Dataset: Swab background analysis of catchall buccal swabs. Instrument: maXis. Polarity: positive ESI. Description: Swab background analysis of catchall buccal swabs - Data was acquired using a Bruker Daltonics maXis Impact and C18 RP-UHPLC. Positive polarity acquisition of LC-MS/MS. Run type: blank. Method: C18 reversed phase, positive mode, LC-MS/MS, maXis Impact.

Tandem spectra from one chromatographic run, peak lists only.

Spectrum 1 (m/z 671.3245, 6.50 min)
HIGH, 40-100%: [147.107 148.052 155.071 198.047 240.103 254.099 261.991 285.020 297.007 300.847 355.157 373.050 400.948 433.201 434.978 492.876 500.684 503.241 529.204 597.920 624.026 669.326]

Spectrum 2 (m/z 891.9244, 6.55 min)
HIGH, 40-100%: [155.071 880.920 891.921]
MID, 10-40%: [173.083 217.108 261.134 305.157 346.148 389.190 433.206 444.202 556.786 578.299 640.800 649.297 664.320 664.807 880.414 881.428 881.939 888.412 888.939]

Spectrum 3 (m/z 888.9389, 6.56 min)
HIGH, 40-100%: [155.070 217.110]
MID, 10-40%: [111.049 156.075 173.081 199.099 247.094 309.126 316.146 389.180 415.189 424.188 433.205 444.190 477.239 664.324 794.872 847.873 867.403 880.429 880.918 881.422]

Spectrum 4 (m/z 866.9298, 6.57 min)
HIGH, 40-100%: [155.071 217.107]
MID, 10-40%: [111.043 156.075 173.080 199.094 208.100 261.137 287.148 316.150 389.179 422.174 424.707 433.204 444.690 448.238 477.235 642.312 642.815 858.413 858.914 859.413]

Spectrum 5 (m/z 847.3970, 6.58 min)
HIGH, 40-100%: [155.071 847.391]
MID, 10-40%: [173.079 217.109 261.132 836.903]
LOW, 0-10%: [111.044 156.075 199.098 208.103 243.119 316.151 358.163 371.175 389.180 390.184 433.209 444.202 488.727 836.401 838.398 844.890]

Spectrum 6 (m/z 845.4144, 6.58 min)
HIGH, 40-100%: [155.071]
MID, 10-40%: [173.081 174.086 208.104 217.108 261.134 389.180 390.185 433.205 477.231 836.402 836.902 837.407]
LOW, 0-10%: [111.045 137.063 218.114 309.135 415.192 490.741 605.265 620.802 750.358]

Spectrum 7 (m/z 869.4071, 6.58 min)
HIGH, 40-100%: [155.070 869.406]
MID, 10-40%: [111.046 156.075 157.083 173.079 199.095 249.109 250.109 307.152 316.153 422.177 433.211 434.218 534.771 684.717 825.393 836.896 858.425 858.910 859.418 866.912]

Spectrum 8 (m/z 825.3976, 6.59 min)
HIGH, 40-100%: [155.071]
MID, 10-40%: [111.045 172.108 173.081 174.083 175.074 217.109 261.134 433.206 444.197 466.711 468.215 598.287 598.798 706.333 814.388 814.887 815.389 815.900 822.869]
LOW, 0-10%: [208.104 316.157]

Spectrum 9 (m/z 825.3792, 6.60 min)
HIGH, 40-100%: [155.071 825.381]
MID, 10-40%: [111.043 156.071 173.080 217.108 389.184 444.201 576.271 814.396 814.886 815.383]
LOW, 0-10%: [133.089 209.106 218.113 336.155 433.209 445.195 490.231 620.305 792.399 822.882]

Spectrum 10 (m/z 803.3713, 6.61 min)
HIGH, 40-100%: [155.071 803.366]
MID, 10-40%: [111.045 173.082 208.103 217.109]
LOW, 0-10%: [100.056 181.086 199.097 261.136 316.150 358.154 371.163 389.177 532.245 576.784 649.295 684.328 792.376 792.882 800.344 800.854]

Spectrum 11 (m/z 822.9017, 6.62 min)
HIGH, 40-100%: [155.072 217.109]
MID, 10-40%: [109.069 129.060 137.060 172.098 173.082 261.132 272.124 338.156 389.178 424.195 433.214 477.237 532.259 574.265 598.298 781.367 792.904 807.419 814.391 814.886]

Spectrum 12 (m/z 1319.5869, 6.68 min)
HIGH, 40-100%: [1319.590]
LOW, 0-10%: [172.095 199.099 254.107 315.194 353.271 433.209 434.228 455.207 506.936 607.325 672.788 693.291 772.209 929.656 969.322 1130.153 1181.035 1297.626 1298.608 1299.659 1300.620]
